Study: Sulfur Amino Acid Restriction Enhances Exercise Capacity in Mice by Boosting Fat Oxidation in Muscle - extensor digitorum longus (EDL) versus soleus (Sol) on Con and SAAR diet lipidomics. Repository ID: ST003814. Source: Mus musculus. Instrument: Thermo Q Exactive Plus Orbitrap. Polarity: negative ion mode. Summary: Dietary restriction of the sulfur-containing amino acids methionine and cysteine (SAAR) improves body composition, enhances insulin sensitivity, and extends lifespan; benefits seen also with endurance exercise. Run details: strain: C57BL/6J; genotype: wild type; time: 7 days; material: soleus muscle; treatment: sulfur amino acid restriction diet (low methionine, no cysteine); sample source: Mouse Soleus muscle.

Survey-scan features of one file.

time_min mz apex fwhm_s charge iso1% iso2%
12.24 370.305 5.3e5 17 - - -
12.24 397.332 4.2e5 21 - - -
12.24 807.538 4.2e5 8 - - -
12.24 595.567 3.5e5 4 - - -
12.24 907.535 2.7e5 8 - - -
12.24 383.296 2.2e5 8 - - -
12.24 430.332 1.4e5 6 - - -
12.26 255.822 7.2e5 41 - - -
12.26 257.819 7.0e5 38 - - -
12.26 295.264 5.6e5 8 1 20 -
12.26 219.845 3.9e5 36 - - -
12.26 939.849 3.7e5 10 1 63 -
12.26 798.530 3.5e5 10 1 47 -
12.26 750.306 3.1e5 8 1 30 -
12.26 666.472 3.0e5 8 1 60 -
12.26 393.299 2.8e5 8 - - -
12.26 259.816 2.6e5 36 - - -
12.26 221.843 2.4e5 38 - - -
12.26 484.343 2.1e5 7 - - -
12.26 987.620 1.9e5 8 1 57 -
12.26 421.330 1.9e5 7 - - -
12.26 499.363 1.9e5 8 - - -
12.26 347.331 1.5e5 7 - - -
12.28 736.516 7.5e5 11 1 38 -
12.28 793.503 4.2e5 10 1 53 -
12.28 596.568 2.5e5 11 - - -
12.28 632.206 1.8e5 7 - - -
12.28 796.596 1.6e5 15 - - -
12.28 337.311 1.5e5 27 - - -
12.31 951.525 6.7e5 10 1 56 44
12.31 827.506 1.8e5 8 - - -
12.31 967.756 1.6e5 11 - - -
12.31 900.598 1.4e5 11 - - -
12.33 732.295 1.1e6 8 1 35 -
12.33 597.564 7.3e5 10 1 40 12
12.33 349.269 4.2e5 8 1 28 35
12.33 454.265 3.5e5 8 1 29 -
12.33 600.485 3.4e5 10 1 28 -
12.33 369.210 2.7e5 8 - - -
12.33 954.495 2.4e5 8 1 53 63
12.33 496.312 2.4e5 8 - - -
12.33 927.480 1.5e5 6 - - -
12.33 265.947 1.5e5 11 - - -
12.35 790.503 1.1e6 10 1 47 14
12.35 372.317 7.1e5 11 - - -
12.35 427.246 5.1e5 8 1 25 37
12.35 263.950 3.9e5 13 - - -
12.35 413.217 3.1e5 13 1 38 -
12.35 809.518 2.6e5 15 - - -
12.35 904.572 2.4e5 13 1 56 26
12.35 375.290 2.2e5 8 - - -
12.35 469.294 2.1e5 8 - - -
12.35 613.499 2.0e5 11 - - -
12.35 446.328 1.9e5 10 - - -
12.35 515.214 1.7e5 8 - - -
12.35 735.270 1.7e5 8 - - -
12.35 215.093 1.6e5 25 - - -
12.35 628.517 1.6e5 11 - - -
12.35 708.251 1.5e5 6 - - -
12.38 543.455 1.0e6 8 1 38 26
12.38 640.516 3.6e5 13 1 38 -
12.38 639.263 2.3e5 10 - - -
12.38 641.260 1.9e5 7 - - -
12.38 232.975 1.8e5 61 - - -
12.38 640.264 1.7e5 8 - - -
12.38 666.281 1.7e5 8 - - -
12.38 245.103 1.6e5 18 - - -
12.38 618.190 1.5e5 6 - - -
12.40 570.474 9.7e5 8 1 38 -
12.42 773.534 8.5e5 11 1 53 14
12.42 484.306 8.4e5 10 1 28 -
12.42 577.520 7.6e5 17 1 41 -
12.42 383.317 5.9e5 28 1 30 -
12.42 842.535 3.5e5 13 1 56 -
12.45 446.364 1.0e6 10 1 29 -
12.45 832.513 5.5e5 17 1 64 -
12.45 810.528 4.3e5 11 1 39 16
12.45 422.320 3.5e5 10 1 36 38
12.45 604.174 1.5e5 8 - - -
12.45 337.236 1.5e5 46 - - -
12.47 896.567 6.2e5 10 1 54 22
12.47 924.598 6.1e5 11 1 55 30
12.47 523.510 2.7e5 11 1 37 -
12.47 464.294 2.4e5 8 - - -
12.47 670.615 1.7e5 10 1 52 -
12.50 820.514 1.3e6 11 1 44 -
12.50 771.519 7.9e5 15 1 54 -
12.50 884.540 4.9e5 11 - - -
12.50 605.377 4.0e5 10 1 46 -
12.50 283.413 1.8e5 11 - - -
12.50 521.374 1.5e5 7 1 51 -
12.52 816.519 8.5e5 10 1 53 -
12.52 806.534 7.0e5 21 - - -
12.52 417.301 5.6e5 10 1 27 -
12.52 930.586 4.1e5 10 1 58 -
12.52 655.422 4.1e5 10 - - -
12.52 997.581 2.6e5 10 1 56 35
12.52 227.202 2.6e5 99 - - -
12.52 798.531 2.5e5 15 1 38 -
12.52 709.433 2.4e5 10 1 44 -
12.52 882.529 2.4e5 15 - - -
12.52 871.534 2.0e5 10 1 71 -
12.52 795.518 1.5e5 8 - - -
12.54 835.535 1.0e6 17 - - -
12.54 830.534 7.4e5 11 1 50 -
12.54 201.802 2.5e5 43 - - -
12.54 537.380 2.3e5 15 1 34 -
12.54 381.301 1.4e5 15 - - -
12.57 575.236 3.9e5 10 1 43 -
12.57 724.621 2.8e5 14 1 41 -
12.57 282.252 2.5e5 57 - - -
12.57 940.548 2.3e5 14 1 70 83
12.57 430.332 2.2e5 8 - - -
12.57 465.307 2.2e5 59 1 33 -
12.57 880.572 2.1e5 10 1 46 -
12.57 782.533 1.4e5 20 - - -
12.57 668.548 1.4e5 34 - - -
12.59 365.343 8.5e5 10 1 27 -
12.59 721.647 3.2e5 13 1 54 -
12.59 780.593 2.7e5 17 - - -
12.59 747.609 2.2e5 32 - - -
12.59 525.249 2.0e5 60 - - -
12.59 549.379 1.9e5 8 - - -
12.59 697.603 1.9e5 20 - - -
12.59 591.536 1.5e5 31 - - -
12.61 434.309 1.3e6 11 1 29 -
12.61 721.503 1.1e6 10 1 45 10
12.61 411.348 6.0e5 10 1 28 -
12.61 551.504 4.9e5 11 1 38 -
12.61 635.563 3.4e5 22 1 42 -
12.61 414.302 2.2e5 8 1 30 -
12.61 397.312 2.0e5 10 - - -
12.61 459.188 1.7e5 10 - - -
12.64 846.530 8.5e5 11 1 48 -
12.64 379.283 6.7e5 10 1 22 -
12.64 800.522 4.2e5 8 1 51 -
12.64 375.291 2.9e5 10 - - -
12.64 794.498 2.0e5 8 - - -
12.64 997.891 1.8e5 8 1 43 -
12.64 829.569 1.6e5 10 - - -
12.64 335.296 1.5e5 13 - - -
12.64 312.291 1.5e5 10 - - -
12.66 734.310 1.2e6 10 1 31 6
12.66 951.576 8.8e5 10 1 67 50
12.66 975.620 4.9e5 10 1 72 -
12.66 750.305 4.5e5 11 1 36 -
12.66 978.595 4.1e5 10 1 62 31
12.66 537.416 2.6e5 10 1 39 -
12.66 737.285 1.7e5 10 - - -
12.66 710.266 1.7e5 8 - - -
12.66 648.249 1.6e5 8 - - -
12.68 397.332 1.3e6 21 1 30 -
12.68 744.590 1.3e6 14 1 42 -
12.68 521.494 1.1e6 11 1 34 -
12.68 813.549 1.0e6 13 1 29 -
12.68 658.278 2.0e5 8 - - -
12.68 433.311 1.8e5 14 - - -
12.68 675.268 1.7e5 8 - - -
12.68 584.490 1.5e5 10 - - -
12.71 717.571 9.0e5 14 - - -
12.71 665.573 3.3e5 24 1 49 -
12.71 841.577 3.0e5 15 1 57 -
12.71 670.563 1.6e5 15 - - -
12.73 504.349 1.1e6 10 1 40 7
12.73 774.507 7.5e5 11 1 55 17
12.73 788.522 5.8e5 6 1 53 -
12.73 607.567 4.3e5 15 1 46 -
12.73 437.400 2.9e5 13 - - -
12.73 463.380 2.2e5 25 - - -
12.73 251.165 2.1e5 11 - - -
12.73 425.400 1.9e5 28 - - -
12.73 888.576 1.7e5 8 - - -
12.73 966.563 1.6e5 15 - - -
12.73 437.327 1.5e5 21 - - -
12.73 639.448 1.5e5 13 - - -
12.75 549.416 7.8e5 8 1 39 -
12.75 612.412 2.5e5 8 - - -
12.75 805.477 1.9e5 7 - - -
12.75 760.517 1.7e5 17 1 56 -
12.78 829.521 8.9e5 8 - - -
12.78 924.597 4.4e5 10 1 53 -
12.78 637.578 4.2e5 32 1 50 -
12.78 910.358 3.6e5 8 1 39 28
12.78 418.296 3.5e5 8 1 27 -
12.78 908.360 2.8e5 8 1 47 -
12.78 439.416 2.2e5 25 1 36 -
12.78 732.590 1.8e5 13 1 56 -
12.78 746.869 1.6e5 7 - - -
12.78 223.028 1.5e5 25 - - -
12.78 283.113 1.5e5 11 - - -
12.80 254.249 4.5e5 10 - - -
12.82 353.343 1.2e6 53 1 25 -
12.82 732.295 5.1e5 10 1 32 -
12.82 850.538 5.0e5 10 1 47 17
12.82 644.242 4.5e5 10 1 28 -
12.82 323.296 2.2e5 18 - - -
12.85 991.552 2.6e5 11 1 68 -
12.85 908.601 2.0e5 34 - - -
12.85 943.551 1.7e5 10 - - -
12.85 792.584 1.6e5 7 - - -
12.87 804.518 8.4e5 11 1 47 -
12.87 471.442 3.5e5 13 1 38 -
12.87 758.476 3.3e5 11 1 44 -
12.87 595.495 1.6e5 17 - - -
12.87 683.510 1.5e5 15 - - -
12.89 839.619 1.0e6 28 1 59 24
12.89 379.358 6.5e5 11 1 29 -
12.89 486.359 2.5e5 8 - - -
12.89 634.296 2.5e5 10 - - -
12.89 837.326 1.8e5 7 - - -
12.89 375.327 1.8e5 42 - - -
12.89 523.473 1.7e5 21 - - -
12.89 947.585 1.6e5 25 1 61 -
12.89 515.374 1.6e5 10 - - -
12.89 831.559 1.4e5 15 - - -
12.91 918.547 1.1e6 11 1 49 -
12.91 967.553 5.5e5 11 1 75 35
12.91 812.501 5.5e5 11 1 49 35
12.91 765.610 4.2e5 28 1 31 -
12.91 794.534 3.5e5 13 - - -
12.91 870.547 3.2e5 15 1 55 -
12.91 565.520 3.2e5 15 1 40 -
12.91 890.552 2.1e5 13 1 60 -
12.91 800.521 2.1e5 8 - - -
12.91 924.551 1.9e5 14 1 47 45
12.91 814.600 1.7e5 17 - - -
12.94 764.498 2.1e5 11 1 37 -
12.96 753.450 1.9e5 8 - - -
12.98 550.333 6.7e5 8 1 37 -
12.98 652.287 5.0e5 10 1 24 -
12.98 779.295 4.0e5 14 1 39 -
12.98 658.277 2.5e5 10 - - -
12.98 965.760 2.3e5 26 1 58 -
12.98 687.522 1.7e5 6 - - -
12.98 675.268 1.5e5 7 - - -
13.01 627.500 1.1e6 10 1 42 12
13.01 856.510 1.1e6 8 1 58 -
13.01 411.348 4.6e5 12 1 29 -
13.01 997.764 1.9e5 22 1 52 -
13.03 535.509 7.5e5 14 1 38 -
13.03 709.528 2.5e5 14 1 50 -
13.03 651.594 2.2e5 15 1 60 -
13.03 474.286 2.1e5 11 - - -
13.03 938.512 1.7e5 8 - - -
13.05 912.569 1.3e6 11 - - -
13.05 623.562 3.4e5 12 1 46 -
13.05 737.284 3.2e5 8 - - -
13.05 328.286 3.1e5 8 - - -
13.05 608.571 2.0e5 7 - - -
13.08 430.332 1.1e6 8 1 33 -
13.08 537.379 1.1e6 11 1 34 -
13.08 776.546 6.0e5 12 1 40 -
13.08 830.533 2.6e5 8 1 48 -
13.08 710.266 2.1e5 10 - - -
13.08 725.427 1.9e5 12 - - -
13.08 671.416 1.7e5 14 - - -
13.10 461.364 1.2e6 10 1 32 -
13.10 709.647 1.1e6 7 1 54 15
13.10 521.384 9.8e5 10 1 33 -
13.10 510.395 6.0e5 11 1 53 -
13.10 745.609 5.5e5 18 - - -
13.10 777.631 4.5e5 11 1 47 28
13.10 739.407 3.2e5 11 1 43 -
13.10 621.582 2.9e5 17 - - -
13.10 787.657 2.9e5 49 1 63 -
13.10 795.592 2.3e5 64 - - -
13.10 282.280 2.3e5 15 - - -
13.10 790.631 2.0e5 36 1 67 -
13.10 803.653 1.9e5 8 - - -
13.10 664.597 1.8e5 18 - - -
13.10 720.294 1.7e5 8 - - -
13.10 796.548 1.7e5 11 - - -
13.10 724.279 1.6e5 6 - - -
13.10 347.153 1.5e5 18 - - -
13.12 737.538 9.7e5 10 1 46 32
13.12 902.553 6.3e5 11 1 66 -
13.12 747.567 5.1e5 6 1 49 -
13.12 760.899 3.6e5 11 1 51 -
13.12 685.396 3.2e5 18 1 43 -
13.12 424.062 3.1e5 8 - - -
13.12 763.255 1.9e5 6 - - -
13.12 804.659 1.5e5 7 - - -
13.15 944.563 8.0e5 15 1 65 -
13.15 918.586 5.6e5 11 1 47 -
13.15 605.551 3.9e5 29 1 48 -
13.15 732.294 3.8e5 10 1 35 -
13.15 600.331 2.6e5 8 - - -
13.15 770.534 2.6e5 10 1 72 -
13.15 908.519 2.2e5 8 - - -
13.15 863.359 2.1e5 12 1 51 -
13.15 435.327 1.7e5 46 - - -
13.17 655.421 8.8e5 10 1 46 -
13.17 519.478 5.5e5 11 1 49 -
13.17 686.478 4.8e5 12 1 49 -
13.17 588.478 4.2e5 10 1 39 -
13.17 551.540 4.1e5 15 1 46 -
13.17 612.272 3.1e5 8 - - -
13.17 487.261 2.8e5 10 - - -
13.17 808.490 2.8e5 11 1 59 -
13.17 658.277 2.7e5 10 - - -
13.17 771.626 2.7e5 10 - - -
13.17 663.593 2.5e5 39 - - -
13.17 426.059 2.1e5 10 - - -
13.17 653.573 2.0e5 15 - - -
13.17 813.636 2.0e5 14 - - -
13.17 648.249 1.8e5 17 - - -
13.17 774.611 1.7e5 6 - - -
13.17 448.244 1.6e5 6 - - -
13.17 802.539 1.5e5 28 - - -
13.19 797.602 1.3e6 26 1 57 16
13.19 924.573 1.2e6 7 1 55 -
13.19 975.943 1.1e6 8 1 78 31
13.19 639.442 7.1e5 10 1 47 -
13.19 838.516 6.7e5 11 1 47 40
13.19 683.604 6.6e5 10 1 56 -
13.19 742.973 4.5e5 10 1 47 -
13.19 787.620 4.5e5 10 1 47 -
13.19 949.765 3.5e5 12 1 74 -
13.19 797.535 3.1e5 11 1 57 -
13.19 284.259 3.0e5 11 - - -
13.19 773.640 3.0e5 24 - - -
13.19 567.281 2.1e5 10 - - -
13.19 747.250 2.0e5 10 - - -
13.19 488.257 2.0e5 8 - - -
13.19 710.478 1.8e5 10 - - -
13.19 718.962 1.5e5 8 - - -
13.22 750.305 1.0e6 8 1 33 -
13.22 808.550 5.9e5 8 1 41 -
13.22 794.534 5.9e5 10 1 46 -
13.22 817.569 5.3e5 18 - - -
13.22 967.879 4.8e5 10 1 69 -
13.22 654.303 4.5e5 10 - - -
13.22 981.767 3.6e5 11 1 74 -
13.22 807.629 3.3e5 10 - - -
13.22 991.937 3.2e5 10 1 76 -
13.22 645.580 3.2e5 6 - - -
13.22 407.283 3.2e5 8 - - -
13.22 540.276 2.4e5 10 - - -
13.22 801.636 2.2e5 7 - - -
13.22 617.552 2.1e5 26 - - -
13.22 567.535 2.0e5 10 - - -
13.22 900.573 1.9e5 18 - - -
13.22 389.308 1.8e5 10 - - -
13.22 977.795 1.6e5 17 - - -
13.22 595.567 1.5e5 10 - - -
13.22 826.631 1.5e5 17 - - -
13.24 860.544 7.9e5 12 - - -
13.24 744.282 4.1e5 11 - - -
13.24 743.001 3.6e5 7 - - -
13.24 939.849 2.4e5 21 1 86 -
13.24 815.647 1.9e5 7 - - -
13.24 772.627 1.6e5 26 - - -
13.26 367.321 5.6e5 10 - - -
13.28 479.374 8.8e5 11 1 35 -
13.28 846.549 7.0e5 10 1 64 -
13.28 549.416 6.2e5 11 1 38 -
13.28 690.507 3.6e5 10 - - -
13.28 842.601 2.3e5 11 - - -
13.28 718.646 2.2e5 8 - - -
13.28 772.491 1.8e5 8 - - -
13.31 740.499 4.7e5 7 - - -
13.31 425.364 4.7e5 8 - - -
13.31 896.562 4.5e5 12 1 55 -
13.31 519.347 4.1e5 10 1 32 -
13.31 800.546 3.4e5 17 1 50 -
13.31 579.336 3.1e5 8 - - -
13.31 790.514 2.7e5 12 1 47 -
13.31 531.405 2.6e5 12 - - -
13.31 525.452 1.8e5 21 - - -
13.31 774.573 1.8e5 10 - - -
13.31 742.500 1.7e5 7 - - -
13.31 767.520 1.6e5 7 - - -
13.33 812.544 1.2e6 12 1 52 -
13.33 493.263 9.1e5 8 1 33 -
13.33 824.545 6.0e5 12 1 46 -
13.33 611.411 4.4e5 14 1 57 -
13.33 659.513 2.5e5 8 - - -
13.33 778.594 2.4e5 32 - - -
13.33 670.573 2.2e5 11 1 70 -
13.33 899.564 2.1e5 10 - - -
13.33 458.364 1.5e5 6 - - -
13.33 597.546 1.4e5 10 - - -
13.35 667.600 5.1e5 11 1 53 -
13.35 920.560 4.1e5 7 1 58 -
13.35 842.495 3.9e5 7 - - -
13.35 643.555 3.0e5 8 1 31 -
13.35 893.610 3.0e5 6 - - -
13.35 751.576 2.5e5 46 - - -
13.35 609.438 2.4e5 8 - - -
13.35 693.603 2.2e5 32 1 54 -
13.35 932.561 1.8e5 6 - - -
13.35 870.566 1.5e5 7 1 73 -
13.38 619.567 1.4e6 14 1 45 -
13.38 547.509 4.6e5 17 1 39 -
13.38 924.597 2.6e5 8 1 62 -
13.38 223.028 1.8e5 19 - - -
13.40 968.578 1.4e6 12 1 52 -
13.40 858.565 8.5e5 11 - - -
13.40 521.494 4.8e5 11 1 45 -
13.40 562.255 1.5e5 7 - - -
